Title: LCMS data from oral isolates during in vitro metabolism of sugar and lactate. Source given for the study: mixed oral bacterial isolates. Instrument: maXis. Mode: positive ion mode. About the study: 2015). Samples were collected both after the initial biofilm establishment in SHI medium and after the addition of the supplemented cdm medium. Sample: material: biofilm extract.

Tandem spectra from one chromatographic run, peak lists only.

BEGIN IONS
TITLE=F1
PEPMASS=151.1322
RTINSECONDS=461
94.0763 2
106.0665 4
109.0857 2
118.0654 2
120.0825 8
134.0966 31
135.1044 100
136.1075 13
139.0606 2
151.1310 19
END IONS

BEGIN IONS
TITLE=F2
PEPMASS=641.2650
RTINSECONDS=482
122.0588 52
128.9994 52
172.1049 52
269.0296 54
280.1193 48
293.0217 54
385.0884 48
437.1922 99
438.1879 68
474.1730 59
501.9615 68
551.9682 56
575.1214 53
641.2592 100
END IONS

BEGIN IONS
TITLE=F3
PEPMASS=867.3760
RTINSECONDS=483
165.9318 3
335.0366 3
417.9290 3
437.1969 5
449.9270 3
451.2756 3
453.1650 100
454.1675 21
455.1691 17
456.1718 7
564.9626 3
642.8048 3
695.1125 3
736.4257 3
END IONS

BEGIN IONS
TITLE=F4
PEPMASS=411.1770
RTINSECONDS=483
135.0012 19
185.9869 15
196.0037 26
212.0167 32
214.0149 27
215.0191 14
224.0074 20
236.0505 77
238.0498 23
254.0619 43
256.0583 26
391.0396 14
409.1746 100
411.1729 72
END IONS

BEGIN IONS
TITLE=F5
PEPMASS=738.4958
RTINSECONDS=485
382.9123 7
434.1748 6
437.1927 100
437.2572 6
438.1949 29
439.2058 12
440.1966 6
442.2863 5
472.9128 6
544.3871 6
581.0116 6
589.8718 6
644.0036 13
646.0260 5
END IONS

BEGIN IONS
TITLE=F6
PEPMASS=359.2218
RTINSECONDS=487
124.0213 13
187.0226 14
190.9541 13
240.9659 11
249.0148 16
255.1605 12
255.9972 15
300.1988 11
301.1754 11
303.1473 25
312.0547 13
337.0139 15
357.2096 14
359.2187 100
END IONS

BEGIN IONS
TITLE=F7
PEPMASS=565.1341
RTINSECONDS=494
96.0810 20
139.1360 95
140.1431 100
141.1503 25
315.0232 18
332.0431 21
350.0938 27
407.1574 44
409.1615 18
420.1321 72
422.1237 25
475.9257 20
486.1402 23
565.1315 20
END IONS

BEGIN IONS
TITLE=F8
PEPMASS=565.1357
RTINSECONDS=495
96.0798 30
138.1264 24
139.1359 61
140.1428 100
141.1458 27
172.1144 38
234.0372 35
252.0504 38
332.0389 35
407.1597 36
409.1603 22
420.1267 48
421.1391 35
486.1432 25
END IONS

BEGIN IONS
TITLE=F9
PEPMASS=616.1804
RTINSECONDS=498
246.9183 9
307.1662 8
351.9021 8
472.0823 11
477.9901 8
498.1406 12
533.5529 9
555.1663 15
557.1632 48
558.1621 28
559.1716 14
598.1759 9
614.1702 7
616.1752 100
END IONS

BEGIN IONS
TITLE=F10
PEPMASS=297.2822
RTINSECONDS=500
100.0873 12
141.9207 14
163.1442 10
170.9269 9
232.9312 9
239.2437 11
247.2432 10
248.2429 12
249.0079 13
251.1550 9
257.0885 10
257.2445 20
264.9228 9
282.2785 100
END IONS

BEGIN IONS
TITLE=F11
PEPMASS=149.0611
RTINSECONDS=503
105.0329 13
106.0645 3
107.0871 3
118.0663 2
120.0807 4
122.0977 6
124.0137 3
130.9713 3
132.0061 3
134.0968 47
135.1045 100
136.1072 14
147.0277 3
149.0603 19
END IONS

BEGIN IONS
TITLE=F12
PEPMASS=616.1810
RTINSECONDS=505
258.8872 6
338.0988 5
480.9390 5
498.1454 7
499.1574 8
546.9070 6
555.1633 12
557.0579 5
557.1609 60
558.0964 7
558.1672 26
559.1741 7
614.1771 15
616.1747 100
END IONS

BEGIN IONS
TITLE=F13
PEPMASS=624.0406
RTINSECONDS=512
269.9381 2
274.9350 2
289.9425 2
331.9523 3
393.9723 4
413.9762 4
415.9719 2
455.9842 3
457.9823 2
475.9955 6
477.9909 7
540.0050 13
558.0125 6
622.0289 100
END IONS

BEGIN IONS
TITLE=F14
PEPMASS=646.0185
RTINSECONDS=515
210.0839 4
306.9465 3
338.1182 5
389.9189 5
468.9439 4
506.1035 3
527.0679 4
536.4207 4
539.5642 5
549.1805 3
600.1635 3
613.8037 4
644.0113 100
646.0148 12
END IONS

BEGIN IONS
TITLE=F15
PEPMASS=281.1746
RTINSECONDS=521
101.9460 9
124.0227 22
141.0874 9
153.9115 9
179.1493 14
185.9953 10
212.0326 13
219.9203 12
224.0325 11
241.9587 10
256.9376 10
257.0178 9
257.2152 10
281.1713 100
END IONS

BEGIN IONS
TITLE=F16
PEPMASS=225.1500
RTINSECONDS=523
115.9973 11
119.9594 9
121.1000 12
140.0452 20
142.9801 10
145.9269 14
154.0177 12
170.1109 13
180.1255 15
184.0004 17
184.2056 11
188.9136 11
203.0251 11
225.1483 100
END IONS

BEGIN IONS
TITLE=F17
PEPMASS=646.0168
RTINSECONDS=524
130.9986 5
135.0197 4
218.0943 3
279.8298 6
421.1454 4
439.8623 4
441.2967 4
485.0999 4
499.9841 4
501.9931 5
578.7834 4
644.0090 100
644.1166 4
646.0219 11
END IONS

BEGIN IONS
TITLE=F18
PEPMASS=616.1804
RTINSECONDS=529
149.9791 12
307.1627 9
392.0438 11
470.1254 10
498.1495 11
506.8469 10
531.2338 13
542.0633 11
557.1623 63
558.1522 19
558.5100 12
559.1737 13
571.5046 11
616.1763 100
END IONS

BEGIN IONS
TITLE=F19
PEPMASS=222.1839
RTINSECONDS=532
116.0540 28
117.0564 10
128.1488 12
128.9498 9
137.9983 9
157.0082 10
162.0404 8
164.9873 11
172.1152 100
173.1145 16
174.1142 14
177.1438 11
201.0365 10
204.0881 38
END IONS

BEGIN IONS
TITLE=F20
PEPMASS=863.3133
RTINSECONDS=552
135.0049 4
185.0792 3
226.9528 4
242.2835 52
243.1459 3
243.2867 14
252.1338 3
621.9468 3
622.0296 100
623.0325 8
624.0329 5
755.8113 3
815.8688 3
861.4706 4
END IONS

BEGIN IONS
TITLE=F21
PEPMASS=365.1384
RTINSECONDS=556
127.1101 7
132.9603 7
169.0820 6
206.9201 7
208.9317 6
212.1457 6
219.9234 7
249.9297 6
275.9185 6
297.2615 7
299.0381 6
321.1982 7
340.1488 7
365.1334 100
END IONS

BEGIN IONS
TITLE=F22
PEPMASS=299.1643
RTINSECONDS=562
165.1228 9
187.9001 10
216.1091 8
231.9720 12
237.0953 9
241.1545 10
242.0020 10
247.2343 10
248.2555 9
258.2789 35
259.1819 9
273.1355 9
282.2754 10
299.1617 100
END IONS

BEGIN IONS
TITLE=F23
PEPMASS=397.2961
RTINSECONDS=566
189.9544 72
227.9671 77
228.9055 69
264.2688 69
296.1884 77
301.0788 78
309.9489 78
334.7708 70
338.0048 68
356.2006 85
357.2030 73
357.7502 100
377.0545 95
388.9449 84
END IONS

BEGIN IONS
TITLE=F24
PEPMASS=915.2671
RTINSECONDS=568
133.0636 5
294.2405 100
295.2423 20
296.2465 4
387.9841 4
406.4064 6
492.8232 5
644.0141 29
727.2415 6
759.7829 5
792.2914 4
818.5254 4
819.1404 4
890.1455 4
END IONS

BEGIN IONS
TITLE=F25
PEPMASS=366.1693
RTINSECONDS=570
130.1587 12
140.0682 5
143.1176 14
165.9730 8
194.0093 11
199.1805 100
200.1821 15
237.0141 43
244.9210 4
263.8582 4
324.0794 4
333.0254 5
341.2288 4
350.3034 5
END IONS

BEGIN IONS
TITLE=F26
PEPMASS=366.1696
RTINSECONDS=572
107.0850 5
130.1553 8
131.1626 10
137.1067 6
143.1183 13
165.9832 6
194.0116 14
199.1806 100
237.0167 24
239.1406 6
264.9520 5
283.2626 5
361.1083 5
366.1695 9
END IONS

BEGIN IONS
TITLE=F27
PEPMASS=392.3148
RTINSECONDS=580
172.1208 12
239.0392 11
269.0691 16
272.9712 13
319.0405 12
331.0455 13
336.2256 12
337.2554 17
339.0116 16
349.0002 15
350.9995 12
353.9587 13
357.0469 12
392.3142 100
END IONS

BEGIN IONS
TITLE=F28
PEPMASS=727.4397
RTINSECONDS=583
135.0060 13
175.0233 12
388.1971 17
388.2791 12
421.2437 12
510.7575 12
545.5075 13
553.0355 12
609.4044 12
672.6001 12
683.8937 13
687.8705 12
725.4675 12
727.4310 100
END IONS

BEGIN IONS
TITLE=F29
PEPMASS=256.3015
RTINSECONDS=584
136.9274 6
158.9269 8
168.9760 8
171.0234 8
184.0005 9
185.0440 7
190.9626 7
197.0469 9
199.0466 9
200.9718 7
211.0891 7
219.2098 9
235.1292 6
256.2998 100
END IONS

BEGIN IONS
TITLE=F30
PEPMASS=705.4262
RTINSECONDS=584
113.0604 20
155.0990 23
184.0739 28
308.1440 17
365.1335 42
373.9274 17
388.2733 17
581.0604 21
600.9445 18
639.3691 18
644.0273 28
651.5238 18
657.2307 19
705.4161 100
END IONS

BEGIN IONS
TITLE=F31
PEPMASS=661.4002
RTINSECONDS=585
243.1522 29
331.2050 17
357.0383 14
360.3261 13
362.9144 87
364.9113 40
365.1346 53
380.9227 22
381.9321 19
382.9161 22
560.3277 14
658.6805 21
659.4163 16
661.3945 100
END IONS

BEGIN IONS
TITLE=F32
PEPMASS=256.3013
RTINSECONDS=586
127.1461 4
134.0573 5
140.9599 6
149.0424 5
151.0194 5
171.1718 5
187.0828 5
195.0101 7
199.0888 5
217.0876 4
231.9298 4
238.1294 5
240.2007 4
256.2998 100
END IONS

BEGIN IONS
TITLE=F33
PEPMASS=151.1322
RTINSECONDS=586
119.0719 3
120.0806 3
134.0963 32
135.1044 100
136.1080 15
151.1303 23
END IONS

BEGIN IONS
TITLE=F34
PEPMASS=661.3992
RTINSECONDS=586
300.2062 7
341.2025 9
362.9132 100
363.9163 16
364.9115 39
365.1381 9
380.9239 25
381.9222 10
382.9124 7
382.9387 10
617.1858 11
658.7215 7
658.8850 9
661.3917 52
END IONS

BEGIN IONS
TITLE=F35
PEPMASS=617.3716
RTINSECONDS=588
149.0933 24
274.1363 26
315.1987 26
492.9867 28
502.8228 26
540.0016 44
542.4390 24
557.1585 60
592.2866 27
614.3578 24
614.8802 25
614.9935 28
615.3927 25
617.3688 100
END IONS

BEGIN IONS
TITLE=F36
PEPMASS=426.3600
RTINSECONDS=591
125.0008 11
136.9217 12
156.8862 11
162.9461 10
171.9459 10
190.9158 10
203.9848 10
287.1918 12
323.1201 10
365.1588 10
371.1999 11
378.3969 11
421.9424 12
426.3578 100
END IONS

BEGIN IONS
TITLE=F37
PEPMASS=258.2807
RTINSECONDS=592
97.1000 12
137.0368 12
143.0872 12
161.9416 11
174.9363 10
200.9716 12
214.9230 10
214.9872 10
218.0473 16
225.9614 12
240.2714 11
242.8821 11
256.2998 19
258.2778 100
END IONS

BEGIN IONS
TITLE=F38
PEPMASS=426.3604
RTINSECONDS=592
128.1420 14
150.1254 12
216.9877 11
259.8905 11
266.8862 10
280.0030 10
284.0201 11
362.9070 13
367.2762 17
369.9087 10
384.9012 10
401.1796 12
406.4104 11
426.3560 100
END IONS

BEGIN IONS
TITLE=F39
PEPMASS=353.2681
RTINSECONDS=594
184.9410 12
244.1398 15
248.9835 14
280.9880 12
284.9398 13
290.1232 10
294.9191 14
295.2849 10
310.1908 12
314.9408 10
332.9673 11
334.0394 13
335.2956 11
353.2651 100
END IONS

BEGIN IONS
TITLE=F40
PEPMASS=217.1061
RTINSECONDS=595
137.0392 10
172.1130 14
174.0846 12
180.9760 6
184.9655 14
193.9886 7
195.1407 12
196.1456 9
198.9908 7
217.1041 100
END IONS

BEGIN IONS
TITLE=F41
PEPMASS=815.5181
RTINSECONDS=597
184.0752 65
185.0710 31
186.0769 11
287.7959 11
332.8367 13
439.1199 12
578.8556 12
582.9375 11
644.0061 12
705.8479 13
772.9616 11
810.8311 12
813.6847 14
815.5106 100
END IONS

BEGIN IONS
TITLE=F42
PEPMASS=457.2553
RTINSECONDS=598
69.9115 10
108.0428 11
136.0810 10
164.1052 12
172.9546 10
178.1225 10
179.1253 9
192.1330 13
221.1730 23
222.1734 17
236.1640 29
285.1361 17
341.2287 10
457.2516 100
END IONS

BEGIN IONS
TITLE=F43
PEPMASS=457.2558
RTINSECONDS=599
136.0710 13
136.0879 7
164.1015 10
178.1208 12
192.1316 13
221.1143 7
221.1747 19
236.1607 27
285.1395 41
286.1416 11
440.2965 7
444.3440 8
455.3777 8
457.2520 100
END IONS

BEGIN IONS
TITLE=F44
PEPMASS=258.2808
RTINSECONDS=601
100.9898 10
188.9464 7
202.9599 12
214.9200 8
233.9403 10
250.9311 10
256.2619 7
256.3073 12
258.2780 100
END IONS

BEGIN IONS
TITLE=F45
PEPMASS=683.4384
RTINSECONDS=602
265.1269 3
304.9867 3
327.2276 7
347.1731 3
380.3504 4
473.4584 3
487.8521 3
576.3298 3
597.3232 3
613.0399 3
631.3173 3
633.7398 3
655.3539 3
683.4325 100
END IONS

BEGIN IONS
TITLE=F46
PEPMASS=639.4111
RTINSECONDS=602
134.9989 5
155.0642 4
327.2258 9
328.2267 7
334.2358 4
353.2213 5
381.9123 5
485.4462 4
507.3087 4
553.3053 6
555.3213 4
603.7035 4
637.3421 4
639.4067 100
END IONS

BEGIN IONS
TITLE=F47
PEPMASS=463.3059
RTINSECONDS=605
127.0361 8
134.9988 9
141.0566 9
248.8641 10
260.1085 8
262.2473 9
303.9587 9
307.1557 10
387.1963 12
387.2472 9
419.2482 10
448.3380 12
450.0504 12
463.3002 100
END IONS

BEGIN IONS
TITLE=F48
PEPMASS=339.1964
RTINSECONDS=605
135.0012 11
156.1739 9
174.1895 9
209.0150 13
220.8923 8
230.2474 11
253.9349 10
260.8763 8
265.2661 9
296.8806 10
337.0934 14
337.2185 9
337.2721 18
339.1920 100
END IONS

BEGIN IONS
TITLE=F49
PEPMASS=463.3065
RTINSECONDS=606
127.0371 15
135.0081 7
142.0582 7
155.0674 10
158.0272 9
194.9486 10
199.0925 8
268.1555 8
367.8253 8
418.0062 8
437.1240 8
440.3629 7
440.8225 8
463.3003 100
END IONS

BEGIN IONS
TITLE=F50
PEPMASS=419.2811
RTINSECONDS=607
106.0024 10
153.0903 8
155.0790 8
164.9974 8
171.0655 11
184.0785 9
222.1511 10
327.2287 9
339.1948 10
372.1509 8
379.2525 9
397.8894 8
400.0837 8
419.2768 100
END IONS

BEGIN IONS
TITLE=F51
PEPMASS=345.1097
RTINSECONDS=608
156.1391 10
172.1154 2
212.9609 3
214.9549 2
233.9098 2
259.9705 3
268.1327 2
270.8738 2
281.1595 2
298.6835 2
304.9622 2
311.1623 2
343.2244 4
345.1062 100
END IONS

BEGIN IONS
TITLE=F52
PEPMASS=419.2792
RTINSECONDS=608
127.0337 12
163.1442 8
216.1558 6
256.9757 8
293.1308 12
305.0804 7
323.2307 5
332.1831 8
333.9701 5
360.3257 6
378.7877 7
392.2724 7
416.7906 6
419.2745 100
END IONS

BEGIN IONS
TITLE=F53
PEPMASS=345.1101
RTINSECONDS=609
100.0758 1
156.1388 14
163.0120 2
200.1119 2
223.0925 1
286.3119 1
312.7335 2
315.9444 1
317.9533 1
324.0290 1
342.0451 2
342.3801 1
343.2315 1
345.1053 100
END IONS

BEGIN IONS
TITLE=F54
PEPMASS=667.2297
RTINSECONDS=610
156.1386 11
279.1309 2
345.1058 100
346.1070 19
347.1026 9
347.1581 2
348.1008 3
363.1174 2
620.8448 2
END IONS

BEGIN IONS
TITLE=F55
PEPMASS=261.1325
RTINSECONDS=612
194.1132 6
207.0975 11
222.1839 6
227.1265 9
239.0482 6
240.1356 11
259.0899 11
259.2805 14
261.1301 100
END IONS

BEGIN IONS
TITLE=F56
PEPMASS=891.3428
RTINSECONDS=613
158.9669 3
229.9425 3
270.3150 62
271.3163 10
433.9842 3
477.9814 3
479.7844 3
540.0022 5
558.0352 3
616.1184 2
621.8322 3
622.0269 100
623.0311 18
639.8868 3
END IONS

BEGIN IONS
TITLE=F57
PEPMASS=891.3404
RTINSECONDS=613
270.3153 42
271.3157 8
307.3023 3
418.9510 3
459.9373 3
499.3123 3
514.8854 3
540.0188 3
622.0281 100
623.0347 13
624.0297 8
735.3625 3
826.3271 3
831.0363 3
END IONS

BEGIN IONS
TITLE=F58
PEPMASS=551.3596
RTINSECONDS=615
121.1022 13
125.0052 13
156.0770 14
173.0855 12
184.0730 31
270.3097 21
280.9862 12
322.9768 11
331.1721 11
430.4881 11
474.9363 12
513.3331 11
529.2269 12
551.3519 100
END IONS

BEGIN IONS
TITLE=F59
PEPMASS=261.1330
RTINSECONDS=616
127.0876 6
130.9964 13
194.9377 11
222.1797 12
229.9789 12
238.8023 8
258.2869 13
259.2780 20
261.1302 100
END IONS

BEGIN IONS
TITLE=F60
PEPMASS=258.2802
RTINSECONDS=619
111.0463 17
117.0887 9
125.0920 13
135.0068 12
136.9972 10
176.9426 8
185.9493 9
192.9505 13
211.0572 12
215.9863 11
224.9902 11
231.0576 7
251.9726 8
258.2780 100
END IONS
